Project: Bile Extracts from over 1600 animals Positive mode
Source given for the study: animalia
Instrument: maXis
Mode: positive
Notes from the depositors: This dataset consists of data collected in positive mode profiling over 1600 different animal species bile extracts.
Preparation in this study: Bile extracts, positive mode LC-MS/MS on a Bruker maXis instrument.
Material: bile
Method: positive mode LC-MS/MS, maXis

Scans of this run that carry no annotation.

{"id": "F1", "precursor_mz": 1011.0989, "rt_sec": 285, "ms2": [[464.2820, 806], [465.2870, 208], [466.2804, 68], [482.2909, 441], [483.2968, 139], [500.3033, 874], [501.3073, 238], [502.3028, 79], [504.2762, 71], [522.2854, 1000], [523.2883, 316], [524.2866, 119], [999.6106, 104], [1000.6038, 65]]}

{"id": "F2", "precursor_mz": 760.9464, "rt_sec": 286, "ms2": [[339.2648, 61], [397.2713, 104], [464.2824, 1000], [465.2867, 297], [466.2814, 76], [482.2902, 183], [483.2907, 72], [486.2612, 134], [500.3071, 119], [504.2745, 259], [505.2748, 69], [522.2846, 844], [523.2893, 241], [524.2844, 80]]}

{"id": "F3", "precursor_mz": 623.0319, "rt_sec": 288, "ms2": [[289.9446, 79], [331.9536, 125], [351.9597, 94], [353.9520, 67], [393.9701, 239], [413.9760, 156], [415.9738, 153], [455.9866, 204], [475.9955, 222], [477.9892, 407], [540.0055, 1000], [541.0087, 139], [558.0189, 344], [623.0325, 968]]}

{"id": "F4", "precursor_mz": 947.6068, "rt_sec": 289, "ms2": [[309.2567, 101], [337.2523, 45], [355.2622, 147], [356.2650, 45], [373.2729, 92], [374.2737, 29], [430.2918, 140], [431.2988, 40], [448.3033, 1000], [449.3066, 299], [450.3098, 45], [464.2810, 158], [465.2857, 49], [482.2945, 26]]}

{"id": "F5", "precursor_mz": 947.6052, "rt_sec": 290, "ms2": [[309.2567, 124], [337.2508, 52], [355.2607, 150], [356.2599, 40], [373.2698, 101], [430.2924, 146], [448.3048, 1000], [449.3080, 285], [450.3103, 54], [464.2829, 146], [465.2814, 40], [470.2855, 234], [471.2910, 62], [502.3154, 158]]}

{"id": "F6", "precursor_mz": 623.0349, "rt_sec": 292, "ms2": [[289.9408, 62], [331.9499, 130], [351.9619, 80], [393.9684, 179], [413.9760, 128], [415.9726, 133], [455.9866, 183], [457.9874, 71], [475.9934, 212], [477.9897, 363], [540.0053, 1000], [541.0062, 127], [558.0112, 269], [623.0311, 915]]}

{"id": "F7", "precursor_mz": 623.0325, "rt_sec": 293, "ms2": [[289.9431, 86], [331.9546, 106], [351.9600, 63], [393.9685, 246], [413.9728, 112], [415.9690, 129], [455.9887, 187], [457.9818, 65], [475.9879, 190], [477.9889, 333], [540.0054, 860], [541.0095, 104], [558.0205, 297], [623.0325, 1000]]}

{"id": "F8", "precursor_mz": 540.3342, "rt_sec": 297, "ms2": [[126.0216, 286], [145.1021, 292], [159.1168, 210], [184.0705, 597], [185.1313, 208], [213.1657, 304], [241.1974, 242], [253.1948, 250], [255.2109, 289], [379.3000, 762], [380.3004, 201], [504.3148, 1000], [505.2875, 335], [538.2505, 275]]}

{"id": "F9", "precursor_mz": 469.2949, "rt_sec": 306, "ms2": [[158.0815, 42], [201.1653, 42], [211.1467, 41], [215.1784, 74], [252.1599, 45], [304.1904, 52], [321.2568, 147], [339.2668, 275], [340.2703, 81], [397.2689, 172], [414.2968, 1000], [415.3011, 324], [416.3016, 70], [454.2913, 179]]}

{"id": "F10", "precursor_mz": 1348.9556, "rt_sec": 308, "ms2": [[414.2982, 316], [415.3019, 93], [416.3049, 13], [432.3088, 317], [433.3120, 91], [434.3172, 15], [450.3190, 1000], [451.3228, 291], [452.3278, 44], [899.6372, 120], [900.6401, 74], [901.6455, 23]]}

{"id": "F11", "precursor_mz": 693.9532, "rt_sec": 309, "ms2": [[321.2577, 74], [339.2645, 80], [414.2980, 1000], [415.3037, 327], [416.3025, 63], [432.3073, 162], [433.3122, 53], [450.3224, 80], [469.2869, 41], [472.3029, 58], [488.2690, 378], [489.2708, 114], [506.2774, 287], [507.2790, 83]]}

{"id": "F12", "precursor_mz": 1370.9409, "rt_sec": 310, "ms2": [[414.2987, 86], [415.3075, 39], [432.3097, 60], [450.3233, 267], [451.3236, 93], [466.3011, 51], [472.1940, 38], [472.3035, 1000], [473.3034, 182], [474.2996, 79], [921.6187, 149], [922.6056, 78], [923.6137, 64], [937.6149, 45]]}

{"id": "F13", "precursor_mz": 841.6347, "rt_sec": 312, "ms2": [[321.2579, 67], [339.2685, 312], [356.2340, 78], [356.2929, 398], [357.2921, 110], [374.3040, 129], [392.3183, 116], [414.2349, 113], [414.2961, 1000], [415.3058, 331], [416.3063, 64], [432.3084, 243], [450.3175, 83], [494.2842, 86]]}

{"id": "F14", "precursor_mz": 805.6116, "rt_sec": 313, "ms2": [[184.0729, 1000], [185.0772, 106], [411.2701, 45], [412.2518, 37], [414.1890, 63], [414.3005, 603], [415.3044, 216], [432.3180, 89], [433.3139, 49], [472.2819, 66], [472.3422, 49], [473.3243, 46], [489.3196, 50], [494.2525, 38]]}

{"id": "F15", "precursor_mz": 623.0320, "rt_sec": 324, "ms2": [[289.9384, 89], [322.2700, 178], [331.9525, 134], [351.9655, 85], [393.9720, 258], [413.9767, 160], [415.9737, 136], [455.9869, 191], [475.9913, 265], [477.9903, 409], [540.0056, 986], [541.0070, 161], [558.0197, 374], [623.0322, 1000]]}

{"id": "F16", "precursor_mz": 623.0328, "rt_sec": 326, "ms2": [[289.9413, 73], [322.2737, 86], [331.9506, 96], [351.9573, 112], [393.9696, 173], [413.9757, 159], [415.9754, 152], [455.9905, 214], [475.9925, 229], [477.9894, 414], [540.0063, 905], [541.0081, 109], [558.0195, 303], [623.0319, 1000]]}

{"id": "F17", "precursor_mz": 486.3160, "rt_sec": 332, "ms2": [[126.0166, 63], [135.0025, 71], [145.0980, 87], [151.1139, 56], [158.0880, 61], [177.1706, 57], [184.0754, 174], [185.0735, 90], [227.1658, 62], [324.2722, 59], [337.2559, 87], [341.2824, 54], [349.2248, 66], [486.3177, 1000]]}

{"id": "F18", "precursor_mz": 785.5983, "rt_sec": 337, "ms2": [[125.0004, 24], [161.1320, 25], [165.0879, 24], [184.0736, 1000], [185.0778, 73], [247.1628, 26], [295.2325, 23], [321.2589, 30], [357.1750, 23], [357.2169, 23], [357.2789, 265], [358.2801, 116], [361.2347, 28], [445.2921, 56]]}

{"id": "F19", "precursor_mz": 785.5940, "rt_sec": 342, "ms2": [[98.9985, 16], [104.1056, 29], [125.0002, 19], [184.0728, 1000], [185.0758, 109], [186.0743, 29], [321.2463, 13], [339.2687, 17], [357.2806, 158], [358.2356, 15], [358.2863, 34], [393.2658, 13], [782.5768, 36], [783.5447, 17]]}

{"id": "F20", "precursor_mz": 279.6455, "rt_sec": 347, "ms2": [[104.1082, 168], [112.9878, 102], [124.9997, 198], [131.0024, 139], [149.0187, 186], [184.0721, 1000], [185.0677, 96], [190.9664, 90], [216.9775, 245], [224.1017, 69], [228.9782, 245], [240.0976, 220], [244.0254, 106], [258.0407, 72]]}

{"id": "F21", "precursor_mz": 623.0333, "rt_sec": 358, "ms2": [[289.9401, 85], [331.9527, 132], [351.9561, 64], [393.9645, 190], [413.9809, 133], [415.9737, 146], [455.9900, 177], [457.9869, 76], [475.9936, 184], [477.9869, 378], [540.0070, 1000], [541.0084, 126], [558.0159, 397], [623.0298, 915]]}

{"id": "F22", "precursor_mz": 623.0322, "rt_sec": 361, "ms2": [[331.9519, 121], [351.9554, 94], [353.9542, 72], [393.9690, 259], [413.9742, 105], [415.9708, 108], [455.9848, 137], [457.9740, 76], [475.9928, 229], [477.9876, 289], [540.0061, 1000], [540.9869, 86], [558.0160, 316], [623.0315, 828]]}

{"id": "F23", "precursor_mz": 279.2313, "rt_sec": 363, "ms2": [[95.0802, 179], [104.1078, 478], [107.0857, 160], [109.1042, 164], [125.0015, 166], [149.0159, 187], [149.1306, 146], [162.9476, 124], [167.0273, 115], [184.0730, 1000], [190.9645, 247], [198.9720, 118], [216.9776, 587], [228.9803, 345]]}

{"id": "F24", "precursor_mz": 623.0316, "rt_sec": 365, "ms2": [[291.9443, 82], [331.9531, 143], [351.9604, 128], [393.9723, 178], [395.9573, 59], [413.9810, 112], [415.9653, 115], [455.9892, 243], [475.9959, 190], [477.9859, 358], [540.0054, 1000], [541.0089, 120], [558.0213, 308], [623.0304, 958]]}

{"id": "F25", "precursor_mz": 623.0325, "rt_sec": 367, "ms2": [[245.9347, 74], [289.9481, 72], [331.9547, 119], [351.9617, 98], [393.9696, 230], [413.9772, 148], [415.9725, 194], [455.9868, 196], [475.9934, 218], [477.9873, 437], [540.0058, 1000], [541.0069, 152], [558.0123, 384], [623.0320, 965]]}

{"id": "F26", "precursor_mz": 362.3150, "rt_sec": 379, "ms2": [[95.0639, 27], [124.9990, 30], [126.0683, 84], [138.0580, 25], [139.0723, 156], [140.0818, 39], [152.0795, 33], [184.0685, 29], [292.2986, 43], [293.3026, 31], [318.2500, 33], [346.2088, 41], [346.2463, 99], [362.3127, 1000]]}

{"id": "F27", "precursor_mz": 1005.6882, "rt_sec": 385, "ms2": [[104.1072, 138], [184.0732, 289], [185.0745, 27], [258.1115, 11], [341.3048, 12], [506.3588, 60], [507.3731, 11], [524.1837, 14], [524.3686, 1000], [525.3715, 252], [526.3768, 43], [546.3535, 28]]}

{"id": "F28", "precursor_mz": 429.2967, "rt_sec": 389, "ms2": [[115.0777, 16], [135.1169, 20], [141.1171, 14], [184.0746, 39], [215.1717, 16], [295.2479, 15], [311.2911, 15], [369.2801, 20], [429.2949, 1000]]}

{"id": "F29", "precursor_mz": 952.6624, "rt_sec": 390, "ms2": [[104.1065, 232], [146.9812, 26], [184.0715, 18], [341.3019, 18], [485.2562, 14], [487.2776, 429], [488.2836, 124], [489.2865, 18], [544.3428, 10], [546.2196, 30], [546.3514, 1000], [547.3555, 276], [548.3171, 20], [548.3585, 34]]}

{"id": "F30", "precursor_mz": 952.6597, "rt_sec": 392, "ms2": [[104.1068, 252], [105.1102, 40], [184.0736, 148], [461.2495, 57], [487.2132, 45], [487.2820, 318], [488.2822, 160], [546.2424, 53], [546.3518, 1000], [547.2631, 40], [547.3566, 313], [548.2291, 55], [548.2864, 174], [548.3666, 69]]}

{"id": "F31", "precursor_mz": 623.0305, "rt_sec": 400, "ms2": [[289.9391, 68], [331.9497, 148], [351.9634, 113], [353.9524, 71], [393.9723, 209], [413.9743, 139], [415.9785, 139], [455.9863, 171], [475.9947, 166], [477.9938, 292], [540.0073, 1000], [541.0099, 106], [558.0214, 324], [623.0316, 910]]}

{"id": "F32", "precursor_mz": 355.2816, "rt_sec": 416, "ms2": [[105.0466, 96], [109.1038, 88], [119.0850, 70], [123.1146, 111], [124.9991, 238], [133.1013, 132], [147.1180, 206], [151.1525, 81], [161.1358, 132], [184.0750, 1000], [185.0771, 70], [264.2682, 242], [265.2634, 260], [303.1785, 131]]}

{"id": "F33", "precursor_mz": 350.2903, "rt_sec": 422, "ms2": [[121.0300, 53], [125.0003, 117], [166.1503, 56], [184.0742, 1000], [185.0847, 50], [189.0106, 63], [247.1315, 51], [264.2252, 53], [264.2643, 511], [265.2749, 56], [278.2514, 60], [278.2797, 132], [279.2812, 50], [334.2537, 51]]}

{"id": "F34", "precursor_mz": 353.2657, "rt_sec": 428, "ms2": [[96.0813, 48], [124.9980, 163], [129.0661, 45], [184.0729, 1000], [184.1884, 43], [185.0775, 68], [186.0687, 43], [264.2620, 394], [265.2520, 57], [265.2766, 129], [351.3192, 46], [353.2668, 45]]}

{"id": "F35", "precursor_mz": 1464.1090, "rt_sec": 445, "ms2": [[184.0728, 1000], [185.0743, 68], [706.5334, 161], [728.5250, 53], [732.4200, 53], [732.5518, 676], [733.5603, 333], [734.5614, 104], [754.5461, 72], [758.5726, 159], [759.5668, 68], [804.5563, 60], [830.5359, 64], [1464.0950, 311]]}

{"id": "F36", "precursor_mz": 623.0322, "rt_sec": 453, "ms2": [[289.9442, 82], [331.9512, 148], [351.9571, 89], [393.9732, 254], [413.9775, 192], [415.9722, 179], [455.9855, 217], [457.9869, 98], [475.9981, 201], [477.9925, 439], [540.0047, 790], [541.0076, 156], [558.0193, 373], [623.0317, 1000]]}

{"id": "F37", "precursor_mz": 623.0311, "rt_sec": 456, "ms2": [[289.9391, 112], [331.9505, 105], [391.9846, 84], [393.9697, 235], [413.9736, 106], [415.9729, 191], [455.9906, 176], [475.9942, 225], [477.9905, 439], [478.9818, 88], [540.0069, 1000], [540.9922, 115], [558.0201, 317], [623.0322, 799]]}

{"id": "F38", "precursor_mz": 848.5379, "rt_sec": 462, "ms2": [[146.9831, 674], [184.0729, 349], [575.4990, 170], [576.5120, 142], [597.4167, 79], [597.4849, 604], [598.4861, 211], [721.4077, 108], [721.4795, 479], [722.4803, 228], [723.4747, 96], [780.5523, 1000], [781.5545, 358], [782.5536, 98]]}

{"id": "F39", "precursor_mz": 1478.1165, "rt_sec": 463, "ms2": [[184.0730, 1000], [185.0746, 45], [720.5565, 420], [721.4689, 59], [721.5587, 191], [722.5605, 55], [732.5594, 100], [733.5676, 44], [758.5692, 531], [759.5745, 260], [760.5483, 58], [772.5876, 44], [780.5596, 100], [1478.1259, 337]]}

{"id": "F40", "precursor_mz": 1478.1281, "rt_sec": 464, "ms2": [[184.0728, 1000], [185.0768, 67], [720.5564, 434], [721.5538, 213], [722.5618, 95], [732.5449, 104], [758.5704, 677], [759.5737, 295], [760.5615, 59], [760.5867, 69], [780.5569, 109], [781.5531, 53], [1476.1204, 82], [1478.1312, 410]]}

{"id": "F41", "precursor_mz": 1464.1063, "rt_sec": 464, "ms2": [[184.0175, 64], [184.0728, 1000], [185.0785, 95], [706.5386, 292], [707.5400, 126], [721.5569, 71], [732.4788, 68], [732.5486, 316], [733.5621, 131], [758.5649, 394], [759.5605, 216], [760.5806, 66], [780.5298, 140], [1464.0995, 173]]}

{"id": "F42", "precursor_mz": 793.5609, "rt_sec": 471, "ms2": [[146.9822, 130], [184.0733, 1000], [185.0774, 34], [597.4938, 47], [609.4810, 35], [651.5303, 73], [652.5443, 40], [721.4725, 71], [722.4793, 24], [733.4597, 33], [747.4894, 39], [780.5547, 126], [781.5554, 61], [793.5594, 56]]}

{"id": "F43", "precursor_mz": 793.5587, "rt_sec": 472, "ms2": [[146.9827, 114], [184.0726, 1000], [185.0759, 62], [597.4901, 49], [609.4860, 32], [651.5353, 101], [652.5358, 48], [721.4784, 70], [733.4714, 32], [747.4869, 38], [748.5004, 28], [780.5533, 134], [781.5608, 66], [793.5484, 53]]}

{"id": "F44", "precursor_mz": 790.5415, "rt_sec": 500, "ms2": [[146.9816, 277], [164.0091, 101], [184.0733, 1000], [185.0765, 197], [186.0776, 95], [214.0819, 41], [611.5001, 103], [623.4983, 47], [627.5292, 44], [649.5184, 91], [650.5162, 45], [735.4926, 72], [747.4941, 74], [790.5532, 36]]}

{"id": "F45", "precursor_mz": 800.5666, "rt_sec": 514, "ms2": [[146.9811, 169], [184.0724, 1000], [185.0763, 66], [613.5063, 41], [623.4999, 44], [735.5046, 70], [736.4930, 43], [737.4728, 39], [747.4806, 56], [794.5676, 135], [795.5674, 68], [796.5688, 131], [797.5676, 81], [798.6002, 66]]}

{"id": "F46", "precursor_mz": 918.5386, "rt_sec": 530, "ms2": [[146.9819, 767], [164.9939, 66], [577.4972, 235], [599.4962, 344], [600.5006, 234], [721.4934, 99], [723.4353, 185], [723.4996, 507], [724.4084, 89], [724.5101, 205], [725.5267, 90], [782.5650, 1000], [783.5666, 579], [784.5673, 194]]}

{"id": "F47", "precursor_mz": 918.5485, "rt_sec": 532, "ms2": [[146.9821, 696], [184.0721, 92], [577.4458, 97], [577.5200, 176], [578.5150, 111], [599.4969, 413], [600.5081, 179], [723.4374, 101], [723.5037, 611], [724.4922, 255], [782.4325, 110], [782.5737, 1000], [783.5715, 611], [784.5715, 155]]}

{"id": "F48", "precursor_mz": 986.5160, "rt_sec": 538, "ms2": [[146.9812, 271], [184.0771, 61], [577.5096, 137], [599.4890, 184], [600.5123, 67], [723.4597, 167], [723.4952, 246], [724.4905, 132], [780.5562, 50], [782.4335, 85], [782.5684, 1000], [783.4445, 66], [783.5689, 423], [784.5677, 113]]}

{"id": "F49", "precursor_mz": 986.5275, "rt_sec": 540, "ms2": [[146.9793, 203], [184.0761, 64], [577.5268, 75], [599.5035, 214], [600.5015, 91], [723.4969, 258], [724.5078, 113], [780.5510, 53], [782.5735, 1000], [783.4682, 58], [783.5695, 462], [784.5607, 81], [785.5310, 55], [850.5674, 95]]}

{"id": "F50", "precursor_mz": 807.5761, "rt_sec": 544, "ms2": [[146.9817, 127], [184.0731, 1000], [185.0769, 39], [623.5026, 53], [625.5142, 79], [626.5267, 26], [649.5210, 27], [747.4974, 59], [748.4975, 30], [749.5098, 91], [750.5072, 33], [782.5653, 47], [783.5793, 26], [807.5754, 63]]}

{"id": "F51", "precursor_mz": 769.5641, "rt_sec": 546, "ms2": [[146.9820, 166], [164.0125, 48], [184.0738, 1000], [185.0787, 35], [585.4906, 57], [599.5049, 49], [709.4789, 85], [710.4753, 35], [723.4988, 70], [724.5067, 38], [756.5460, 48], [757.5598, 37], [760.5848, 71], [769.5633, 54]]}

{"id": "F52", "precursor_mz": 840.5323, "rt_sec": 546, "ms2": [[146.9818, 804], [184.0746, 1000], [185.0749, 167], [186.0810, 64], [577.5112, 116], [578.5192, 73], [599.5054, 200], [600.4836, 62], [600.5190, 68], [649.5233, 51], [723.4953, 204], [724.4944, 62], [782.5704, 421], [783.5633, 205]]}

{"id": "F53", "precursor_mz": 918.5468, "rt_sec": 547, "ms2": [[146.9829, 806], [164.9935, 67], [577.5187, 151], [578.5259, 130], [599.5001, 399], [600.5044, 152], [601.5173, 62], [723.5000, 427], [724.5017, 263], [725.4977, 71], [782.4500, 136], [782.5708, 1000], [783.5719, 525], [784.5863, 156]]}

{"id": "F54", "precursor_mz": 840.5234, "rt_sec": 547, "ms2": [[146.9823, 615], [184.0739, 1000], [185.0782, 86], [577.5207, 161], [599.4980, 350], [600.5129, 142], [723.4992, 267], [724.5050, 135], [782.4835, 100], [782.5754, 455], [783.5694, 144], [784.5794, 104], [837.2084, 98], [838.2058, 88]]}

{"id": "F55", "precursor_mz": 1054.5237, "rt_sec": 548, "ms2": [[146.9811, 126], [184.0778, 61], [599.5023, 109], [723.4399, 87], [723.4929, 227], [724.4996, 67], [756.5501, 47], [780.5511, 69], [782.3885, 53], [782.5734, 1000], [783.5742, 505], [784.5320, 75], [784.5806, 93], [794.5693, 62]]}

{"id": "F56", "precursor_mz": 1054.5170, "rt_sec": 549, "ms2": [[146.9785, 149], [577.5071, 66], [599.5004, 138], [721.4715, 48], [723.4183, 50], [723.5052, 216], [724.4558, 68], [724.5012, 112], [780.5374, 59], [782.5715, 1000], [783.4096, 44], [783.5700, 425], [784.5870, 162], [850.5678, 97]]}

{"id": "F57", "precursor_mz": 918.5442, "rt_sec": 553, "ms2": [[146.9817, 569], [577.5193, 133], [578.5335, 45], [599.4995, 390], [600.5038, 152], [723.4944, 423], [724.4089, 42], [724.4978, 194], [780.5579, 56], [782.4037, 41], [782.5693, 1000], [783.4558, 57], [783.5716, 450], [784.5667, 91]]}

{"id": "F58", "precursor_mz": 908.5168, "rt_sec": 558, "ms2": [[146.9573, 115], [146.9817, 491], [577.5200, 116], [599.4689, 157], [599.5071, 227], [649.5321, 72], [723.4958, 162], [724.4919, 127], [782.4656, 102], [782.5677, 1000], [783.5704, 349], [832.5621, 135], [832.5872, 140], [840.5360, 89]]}

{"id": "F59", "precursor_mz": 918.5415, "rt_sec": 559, "ms2": [[146.9823, 555], [577.5173, 116], [578.5247, 75], [597.4807, 43], [599.3892, 35], [599.4976, 284], [600.5013, 148], [601.5047, 40], [723.3870, 79], [723.4927, 460], [724.4966, 244], [782.5653, 1000], [783.5716, 500], [784.5674, 157]]}

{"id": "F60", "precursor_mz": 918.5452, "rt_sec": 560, "ms2": [[146.9820, 682], [164.9923, 38], [577.5160, 135], [578.5223, 70], [599.5031, 376], [600.5023, 166], [723.4971, 502], [724.5001, 204], [725.5025, 54], [780.5646, 40], [782.4583, 155], [782.5705, 1000], [783.5740, 500], [784.5690, 169]]}

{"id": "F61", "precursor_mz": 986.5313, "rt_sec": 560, "ms2": [[146.9830, 339], [164.9931, 52], [577.5165, 78], [599.4985, 195], [600.5070, 58], [723.4963, 378], [724.5040, 139], [780.5620, 46], [782.5698, 1000], [783.4370, 57], [783.5714, 618], [784.5751, 140], [850.5567, 47], [851.5607, 40]]}

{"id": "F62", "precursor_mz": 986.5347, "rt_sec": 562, "ms2": [[146.9823, 302], [577.5143, 116], [599.5059, 237], [600.5114, 88], [723.5008, 229], [724.4957, 178], [780.5593, 48], [782.4354, 76], [782.5688, 1000], [783.4241, 50], [783.5720, 452], [784.5710, 150], [850.5821, 51], [851.5701, 56]]}

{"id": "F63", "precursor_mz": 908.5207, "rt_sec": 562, "ms2": [[146.9825, 489], [184.0676, 93], [577.5186, 153], [599.5012, 276], [600.4979, 155], [723.4848, 339], [724.4671, 165], [724.4933, 173], [768.5038, 89], [782.4302, 137], [782.5618, 1000], [783.5406, 296], [783.5897, 210], [832.5748, 89]]}

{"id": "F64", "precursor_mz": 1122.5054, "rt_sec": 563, "ms2": [[146.9865, 83], [184.0707, 73], [577.5229, 42], [599.5011, 54], [723.5026, 99], [724.4846, 79], [782.5665, 1000], [783.5694, 467], [784.5825, 76], [794.5419, 44], [808.6009, 47], [832.5895, 97], [850.5402, 130], [851.5757, 81]]}

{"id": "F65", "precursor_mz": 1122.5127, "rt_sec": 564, "ms2": [[146.9742, 81], [599.5059, 114], [600.5103, 74], [723.4543, 163], [723.4899, 128], [724.4901, 149], [782.3915, 85], [782.4299, 100], [782.5602, 1000], [783.5613, 738], [784.5677, 231], [794.5325, 74], [850.5279, 81], [851.5511, 119]]}

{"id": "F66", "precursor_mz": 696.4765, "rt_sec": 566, "ms2": [[135.0042, 64], [226.9520, 64], [560.3784, 63], [560.4936, 1000], [561.5023, 304], [562.4616, 52], [562.5072, 105]]}

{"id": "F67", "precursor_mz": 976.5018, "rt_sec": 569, "ms2": [[146.9814, 184], [437.1881, 93], [577.5237, 110], [599.4977, 270], [600.5091, 101], [723.4761, 250], [724.4944, 228], [725.4628, 87], [782.5630, 1000], [783.4877, 120], [783.5717, 630], [784.5731, 123], [832.5895, 133], [850.5525, 82]]}

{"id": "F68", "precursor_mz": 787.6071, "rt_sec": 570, "ms2": [[146.9810, 439], [148.9820, 28], [184.0729, 1000], [185.0746, 75], [577.5121, 32], [578.5190, 98], [579.5249, 64], [599.4991, 42], [600.5040, 156], [601.5097, 97], [724.4971, 103], [725.4942, 66], [783.5667, 131], [784.5710, 82]]}

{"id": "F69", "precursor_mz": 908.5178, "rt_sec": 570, "ms2": [[146.9824, 642], [577.5255, 120], [599.4849, 235], [599.5204, 260], [600.5107, 300], [672.6317, 121], [723.4872, 352], [724.4966, 174], [724.5225, 201], [756.5304, 144], [782.5013, 307], [782.5707, 1000], [783.5592, 420], [784.5721, 191]]}

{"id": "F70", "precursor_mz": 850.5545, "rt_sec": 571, "ms2": [[146.9811, 709], [577.5186, 219], [578.5294, 68], [599.4079, 58], [599.4987, 444], [600.5035, 163], [723.4918, 571], [724.5016, 186], [725.5097, 39], [780.5489, 62], [782.5656, 1000], [783.4409, 45], [783.5706, 452], [784.5731, 134]]}

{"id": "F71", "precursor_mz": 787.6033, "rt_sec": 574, "ms2": [[146.9818, 319], [147.9848, 31], [184.0724, 1000], [185.0750, 82], [578.5201, 74], [579.5174, 63], [599.4970, 34], [600.5027, 127], [601.5027, 60], [724.5042, 81], [725.5129, 52], [783.5699, 105], [784.5784, 60], [785.5812, 34]]}

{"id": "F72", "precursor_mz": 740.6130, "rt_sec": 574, "ms2": [[146.9817, 112], [184.0732, 216], [185.0754, 49], [186.0658, 34], [216.9218, 46], [537.4846, 37], [560.5145, 29], [603.4472, 53], [603.5334, 42], [672.5339, 160], [672.6223, 1000], [673.6301, 492], [674.6284, 62], [683.4531, 55]]}

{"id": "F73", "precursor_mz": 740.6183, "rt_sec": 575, "ms2": [[146.9852, 56], [147.9879, 35], [184.0729, 193], [185.0829, 29], [186.0642, 37], [559.4659, 45], [600.4965, 37], [603.5115, 69], [672.4905, 54], [672.6245, 1000], [673.4667, 35], [673.5457, 80], [673.6287, 389], [674.6325, 83]]}

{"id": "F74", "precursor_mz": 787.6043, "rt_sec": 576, "ms2": [[146.9825, 318], [184.0726, 1000], [185.0740, 64], [578.5190, 72], [579.5271, 45], [599.4825, 32], [600.5044, 124], [601.5074, 69], [602.5122, 23], [724.4967, 68], [725.4999, 46], [783.5719, 89], [784.5693, 70], [785.5754, 25]]}

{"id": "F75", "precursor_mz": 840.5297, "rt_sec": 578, "ms2": [[146.9807, 1000], [164.9899, 74], [184.0726, 965], [478.3350, 108], [577.5175, 238], [578.5286, 163], [599.4963, 431], [600.4974, 147], [654.6210, 79], [723.4960, 495], [724.4919, 168], [782.5637, 991], [783.5688, 470], [784.5549, 173]]}

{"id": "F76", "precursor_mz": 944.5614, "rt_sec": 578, "ms2": [[146.9801, 375], [158.9649, 304], [226.9509, 1000], [625.5165, 97], [672.6306, 149], [673.6205, 111], [723.4706, 114], [749.5222, 116], [750.5198, 101], [782.4938, 87], [782.5731, 234], [783.5942, 79], [808.5860, 347], [809.5977, 180]]}

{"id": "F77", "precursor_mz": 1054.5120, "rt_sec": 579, "ms2": [[146.9856, 242], [577.5204, 51], [599.4788, 101], [600.5151, 51], [723.4358, 82], [723.4933, 208], [724.5002, 107], [725.5030, 62], [780.5723, 45], [782.4052, 53], [782.5666, 1000], [783.5637, 429], [784.5716, 168], [785.5744, 42]]}

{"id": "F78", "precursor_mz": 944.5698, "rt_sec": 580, "ms2": [[146.9823, 340], [158.9646, 271], [226.9514, 1000], [625.5229, 78], [672.6315, 77], [673.6320, 57], [749.5129, 77], [750.4806, 97], [782.5639, 240], [783.5481, 105], [784.5662, 59], [808.4941, 63], [808.5871, 227], [809.6005, 71]]}

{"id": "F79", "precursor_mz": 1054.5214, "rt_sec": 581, "ms2": [[146.9828, 195], [577.5128, 67], [599.5033, 129], [600.5128, 65], [723.4959, 275], [724.4876, 71], [780.5512, 66], [782.3107, 62], [782.4048, 63], [782.5683, 1000], [783.4938, 99], [783.5709, 481], [784.5803, 119], [850.5499, 65]]}

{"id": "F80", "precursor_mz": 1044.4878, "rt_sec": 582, "ms2": [[146.9847, 278], [226.9468, 121], [421.2254, 70], [599.4507, 81], [599.4979, 88], [600.4725, 177], [723.4885, 304], [724.4984, 149], [756.5128, 74], [756.5554, 113], [782.5663, 1000], [783.5719, 635], [784.5785, 159], [832.5956, 77]]}

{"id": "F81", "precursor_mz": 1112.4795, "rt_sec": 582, "ms2": [[146.9844, 209], [226.9502, 272], [577.4918, 80], [723.4200, 75], [723.4956, 180], [724.5077, 173], [756.5494, 81], [782.5633, 1000], [783.4783, 74], [783.5662, 295], [784.5657, 226], [832.5940, 91], [840.5468, 78], [850.5626, 142]]}

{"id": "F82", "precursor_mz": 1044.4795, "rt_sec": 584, "ms2": [[146.9809, 283], [226.9483, 130], [599.4910, 146], [627.4855, 60], [723.4921, 299], [756.5456, 74], [768.5452, 94], [782.4167, 96], [782.5620, 1000], [783.5721, 466], [784.5800, 116], [832.5784, 73], [833.5767, 64], [850.5513, 71]]}

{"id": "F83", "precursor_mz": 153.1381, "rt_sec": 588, "ms2": [[99.0754, 37], [125.1052, 56], [153.1363, 1000]]}

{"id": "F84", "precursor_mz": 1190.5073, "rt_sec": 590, "ms2": [[723.4884, 119], [724.4616, 77], [780.5389, 88], [782.5667, 1000], [783.5581, 655], [784.5882, 200], [808.5905, 77], [832.5792, 174], [833.5908, 171], [850.4807, 121], [850.5579, 235], [851.5441, 222], [918.5363, 91], [919.5538, 131]]}

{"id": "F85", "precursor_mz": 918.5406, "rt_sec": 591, "ms2": [[146.9816, 629], [577.5151, 114], [578.4942, 58], [579.5131, 37], [599.4980, 323], [600.4948, 161], [723.4902, 359], [724.4919, 192], [725.4922, 49], [725.5228, 52], [781.5286, 47], [782.5661, 1000], [783.5673, 449], [784.5728, 129]]}

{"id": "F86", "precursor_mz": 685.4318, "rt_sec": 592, "ms2": [[685.1520, 6], [685.2168, 12], [685.4314, 1000]]}

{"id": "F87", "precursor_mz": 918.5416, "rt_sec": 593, "ms2": [[146.9814, 504], [577.5202, 149], [578.5204, 58], [599.5037, 381], [600.5001, 167], [723.4867, 328], [724.5029, 189], [725.5039, 49], [782.2946, 44], [782.3773, 45], [782.5671, 1000], [783.4621, 70], [783.5698, 402], [784.5701, 127]]}

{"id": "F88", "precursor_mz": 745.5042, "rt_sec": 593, "ms2": [[158.9526, 47], [184.0736, 1000], [185.0731, 68], [200.9522, 218], [226.9570, 64], [439.2102, 50], [603.5023, 110], [603.5408, 99], [604.5469, 72], [673.6048, 94], [673.6471, 96], [674.6198, 79], [685.4046, 58], [685.4622, 91]]}

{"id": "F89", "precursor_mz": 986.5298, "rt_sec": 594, "ms2": [[146.9798, 266], [226.9480, 45], [577.5322, 74], [599.4943, 179], [600.4677, 54], [600.4949, 62], [723.4852, 304], [724.4824, 160], [780.5540, 39], [782.4049, 36], [782.5655, 1000], [783.5684, 501], [784.5804, 147], [850.5478, 65]]}

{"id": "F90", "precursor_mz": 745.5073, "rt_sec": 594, "ms2": [[124.9907, 34], [146.9472, 36], [184.0719, 1000], [185.0735, 35], [200.9512, 120], [226.9479, 73], [270.9740, 47], [336.9164, 73], [559.4687, 35], [603.5411, 100], [604.5300, 39], [673.6279, 73], [674.6257, 36], [685.4243, 84]]}

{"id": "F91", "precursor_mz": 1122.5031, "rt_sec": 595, "ms2": [[146.9808, 91], [226.9493, 126], [599.5071, 92], [723.5042, 138], [724.5045, 110], [757.5375, 53], [782.5596, 1000], [783.5695, 404], [784.5728, 90], [785.5934, 58], [832.5750, 61], [833.6071, 52], [850.5548, 202], [851.5382, 109]]}
